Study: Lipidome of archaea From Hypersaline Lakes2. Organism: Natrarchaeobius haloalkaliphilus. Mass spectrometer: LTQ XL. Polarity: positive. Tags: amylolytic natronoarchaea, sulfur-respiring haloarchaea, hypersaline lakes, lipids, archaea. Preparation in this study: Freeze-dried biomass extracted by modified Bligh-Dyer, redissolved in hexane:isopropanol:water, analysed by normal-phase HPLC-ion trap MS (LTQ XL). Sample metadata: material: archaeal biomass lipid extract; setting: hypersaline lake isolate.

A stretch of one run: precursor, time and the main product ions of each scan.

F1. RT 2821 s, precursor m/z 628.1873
608.5498 10
606.3552 18
603.4282 4
583.9487 8
562.2752 6
506.1115 4
504.0042 5
503.0426 100
481.0020 5
459.0380 9
399.1330 5
383.3097 8
377.3598 7
362.1018 4
354.9872 13
317.7416 4
295.6800 22
265.0961 5
251.8327 18
221.2462 12
177.0841 12
133.1146 5

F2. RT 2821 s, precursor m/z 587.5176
579.6500 42
578.9923 100
570.3025 4
557.2444 3
535.1864 6
481.9444 4
481.0726 29
472.2140 2
415.6987 2
393.9688 6
372.0931 6
349.9977 8
329.1457 4
327.9378 6
305.9172 3
273.9485 5
221.2821 3
177.2273 2
133.1390 2

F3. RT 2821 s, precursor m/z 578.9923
557.0899 12
535.1378 22
481.9135 5
481.0133 100
473.1140 7
472.3070 23
393.9593 9
371.9906 17
353.3978 5
349.9064 27
329.2508 14
327.8520 24
317.8186 5
309.1473 8
305.8657 17
273.8102 15
265.2552 8
251.7553 17
221.1917 23
199.1035 9
177.1577 10
133.1305 9

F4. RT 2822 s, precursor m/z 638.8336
630.7106 2
629.7114 20
629.0294 29
628.2289 100
504.1387 3
503.1000 12
494.4927 2
398.8594 2
295.7991 2
251.8525 3
221.1422 2
177.1930 2

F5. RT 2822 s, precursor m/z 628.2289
608.5199 7
607.2684 8
606.2373 11
584.2662 14
504.0649 9
503.0495 100
494.4762 23
399.2281 7
383.3697 7
376.9605 11
355.7256 8
354.8189 13
353.2720 6
317.7847 8
283.2577 6
265.2599 10
251.8556 13
229.7876 13
221.1249 13
199.1426 6
177.1837 15
133.1094 6

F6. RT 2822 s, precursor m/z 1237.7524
1236.2388 37
1193.8760 86
1149.5699 38
1043.3396 46
1017.4974 40
987.6863 82
969.7473 38
881.5583 42
867.5289 60
749.5861 100
705.5071 46
690.5694 53
665.7131 38
647.0838 76
617.4992 44
573.4103 76
485.2827 55
471.0800 41
397.3107 63
383.2000 41
353.2361 80
311.1253 37

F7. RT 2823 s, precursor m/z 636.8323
629.6663 7
628.7142 62
627.9900 100
619.4493 7
608.4497 3
607.2244 4
606.2100 6
585.2609 4
584.1718 8
504.0145 6
503.1739 55
494.5687 6
399.8780 4
399.0033 9
383.3515 5
377.0378 9
317.9359 4
273.8342 8
265.3145 4
221.1890 5
177.0773 5
133.1741 3

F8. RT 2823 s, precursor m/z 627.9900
608.6019 3
606.1358 11
584.2020 9
508.8771 4
503.0054 100
494.4507 17
481.0090 3
442.7163 4
398.9654 13
376.9258 10
354.7296 10
326.2266 3
317.8737 5
309.1802 7
296.3367 3
273.7872 17
251.7795 14
243.2480 5
229.7408 19
221.9529 5
221.1447 19
177.2230 9

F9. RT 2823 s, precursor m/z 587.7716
579.7177 48
578.9702 100
570.6884 3
569.8217 3
557.2228 4
535.6953 3
534.9713 4
482.1452 4
481.1484 22
472.4355 3
393.8829 4
371.6968 4
350.0672 4
329.2751 2
327.8857 5
317.7676 2
285.2323 2
273.8055 3
251.8094 4
229.8587 3
177.1761 2
133.1717 2

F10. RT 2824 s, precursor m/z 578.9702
557.1788 15
535.1485 16
481.9369 12
481.0655 100
473.1396 7
472.3634 20
393.8449 7
371.6658 10
353.3514 7
349.9125 33
329.2483 15
327.8633 45
317.7135 5
309.2427 7
305.7430 17
295.7396 12
282.2493 5
273.8743 20
265.2601 9
251.7754 21
221.1959 23
177.1414 13

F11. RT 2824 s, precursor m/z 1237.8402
1193.8890 59
1192.2332 27
1149.7590 100
1106.0170 28
987.7728 49
955.0876 25
929.7713 24
911.6534 53
881.5097 48
841.5384 46
793.5227 33
779.7816 38
707.5420 31
705.5032 37
692.4029 33
647.6712 40
617.2553 29
573.4991 88
485.3197 41
383.3847 89
353.3683 69
309.3383 73

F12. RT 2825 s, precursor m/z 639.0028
629.7879 14
629.0662 20
628.2725 100
584.2607 2
503.1589 12
399.0089 2
221.2755 2

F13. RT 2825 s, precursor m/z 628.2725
608.6636 6
606.9327 7
606.0981 12
584.1487 14
504.1510 10
503.1343 100
494.2144 11
398.9346 9
376.9828 17
355.8745 5
354.8650 18
353.3161 5
339.3107 5
295.7694 9
273.8404 12
265.2495 8
251.9121 24
243.2833 9
221.1989 15
199.2302 8
177.1380 8
133.1601 9

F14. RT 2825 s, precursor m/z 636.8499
629.2617 22
628.6409 47
627.9611 100
619.6258 6
606.6927 4
605.9211 5
584.7575 5
583.9401 8
504.0784 9
503.0784 54
494.5413 4
442.8855 4
420.8227 5
399.4886 6
398.6826 7
383.3618 4
377.0244 7
354.9409 5
273.7213 8
229.7675 7
221.1118 5
177.2041 5

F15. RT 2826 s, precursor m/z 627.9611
608.4755 5
606.1627 16
583.9224 11
564.3552 4
561.9227 5
503.9896 4
503.0532 100
494.4893 20
398.8071 5
383.4353 6
376.8095 16
354.8692 11
353.3240 5
339.4034 10
295.7616 12
265.1837 5
243.2541 9
229.1221 4
221.1373 14
207.7866 3
199.2449 6
133.1270 7

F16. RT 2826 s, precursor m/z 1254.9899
1238.8137 56
1237.8604 100
1237.2003 11
1149.7770 3
1105.7266 2
1043.7882 2
987.6791 4
823.4378 2
705.3870 2
691.4078 2
661.4862 3
617.5078 3
573.3848 4
529.4073 3
485.2963 2
441.3406 4
397.3382 4
383.3460 4
339.4105 3
309.2732 5
265.1158 3

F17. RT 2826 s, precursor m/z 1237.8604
1212.9458 64
1193.7864 54
1149.7952 52
1062.6179 63
1044.8118 42
987.4116 87
841.5690 26
793.5248 47
705.4986 35
661.5627 54
621.7701 27
617.1966 50
603.4720 29
601.7363 34
573.4216 78
485.2737 41
441.0438 28
397.3322 52
383.2495 46
353.2609 60
339.3493 86
309.2151 100

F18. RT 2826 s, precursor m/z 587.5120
579.6624 44
579.0152 100
571.1581 3
570.2458 5
557.1842 5
541.2569 2
535.2000 7
481.9696 4
481.1157 31
415.8437 2
393.9321 4
372.4106 3
371.7256 5
350.0101 8
329.2285 3
327.9411 7
305.9401 2
295.7125 4
273.9044 5
251.8769 5
229.7888 3
177.1253 2

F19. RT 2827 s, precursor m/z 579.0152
569.2523 8
556.9526 16
534.9112 17
480.8795 100
473.0173 8
472.3669 24
437.1363 9
371.7743 14
349.8022 14
329.3588 15
327.7856 33
317.7679 7
309.3117 9
305.9769 16
295.7525 10
285.2942 20
265.1288 9
229.8040 18
221.2482 18
207.7979 11
177.1610 15
133.0516 11

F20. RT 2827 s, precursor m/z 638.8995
630.2183 4
629.2107 26
628.2291 100
584.2510 2
503.1308 12
354.9955 2
251.8056 2

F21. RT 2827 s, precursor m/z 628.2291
608.5403 5
607.2349 7
606.0818 17
584.8399 8
583.9178 19
504.2060 10
503.0385 100
421.1054 7
398.8044 9
383.4453 7
376.9721 14
354.8266 11
353.2224 5
339.3068 10
317.9738 6
309.2965 7
265.3272 9
243.2144 6
229.7999 16
221.1431 17
207.7902 12
177.1590 11

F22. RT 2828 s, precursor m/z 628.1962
608.4809 6
606.4687 5
605.7790 4
584.0646 11
504.0807 3
503.0686 100
494.4358 14
459.2701 4
427.7505 5
398.6660 10
383.4420 8
376.7754 9
354.9935 11
353.1899 7
332.9188 4
317.7721 3
287.1378 3
265.2958 8
243.2748 5
221.0934 13
207.7711 9
133.1009 4

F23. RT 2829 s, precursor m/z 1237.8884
1194.9154 37
1194.2057 44
1193.4849 42
1149.4128 53
987.4582 100
885.6708 32
842.6184 48
709.7945 34
705.5688 52
691.4854 32
690.8759 35
661.5809 63
617.3122 55
603.7513 46
559.5435 45
529.1052 37
515.4913 41
485.3636 44
427.1796 35
397.2513 63
353.3100 96
309.3322 38

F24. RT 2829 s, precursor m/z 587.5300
579.6453 43
578.9688 100
576.7101 3
571.1639 3
570.1249 7
557.2823 6
535.1499 6
482.0793 5
481.1128 30
472.2594 3
415.7572 3
393.9024 5
371.9680 7
349.9576 7
339.8806 2
329.1888 4
327.9077 7
295.8920 5
273.8374 6
251.7613 5
221.2591 3
177.1900 3

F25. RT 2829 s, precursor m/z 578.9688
564.5250 5
557.1131 24
549.0807 5
535.0349 16
481.0080 100
472.4711 28
452.4415 7
393.6775 6
373.0634 4
372.3288 5
371.6628 8
349.8972 25
329.1732 16
327.8820 25
305.9433 17
285.3258 14
273.7059 17
265.1841 10
243.2155 4
221.2032 20
177.2229 15
133.0905 11

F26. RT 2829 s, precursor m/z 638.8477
630.2193 3
629.1844 24
628.2169 100
584.2364 2
503.1407 12
377.0404 2
273.8248 2

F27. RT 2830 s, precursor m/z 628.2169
608.6295 5
607.2198 5
606.2715 16
585.0974 4
584.2441 19
503.9984 13
503.1052 100
494.9742 9
494.2488 17
420.7258 5
398.7891 12
383.4248 9
376.8765 10
355.4208 5
354.7628 15
353.3014 7
339.1847 10
309.1176 5
273.7191 15
265.1945 7
199.1608 7
177.1830 11

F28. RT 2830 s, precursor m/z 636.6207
629.1733 11
628.1464 100
619.8076 6
606.7500 5
605.9329 4
584.3230 7
530.9922 2
503.5678 22
502.8895 32
450.0240 2
420.8786 5
398.7567 6
383.3343 5
377.8114 2
376.9201 8
355.0675 6
317.7231 7
273.7244 8
265.1385 4
221.1993 5
177.1762 5
133.0382 4

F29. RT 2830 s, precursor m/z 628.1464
608.5453 6
606.2419 13
584.1794 25
520.6057 6
515.5092 6
503.5137 33
502.8868 100
494.3379 28
420.7879 9
399.2039 12
383.1216 5
377.0195 25
354.8518 19
317.7590 6
309.2327 6
273.9040 18
272.9881 5
265.2783 10
221.1939 17
199.1929 8
177.1333 13
133.1766 6

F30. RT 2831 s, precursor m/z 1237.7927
1194.8918 38
1193.8064 82
1150.5812 61
1061.9501 66
987.7986 100
929.4548 38
925.6385 43
823.6586 51
793.5610 52
777.4413 39
735.2239 68
705.3928 48
691.3258 36
617.4099 100
531.3688 65
529.2748 84
485.4470 42
441.0842 72
397.2099 38
353.2380 97
339.3989 70
309.2281 44
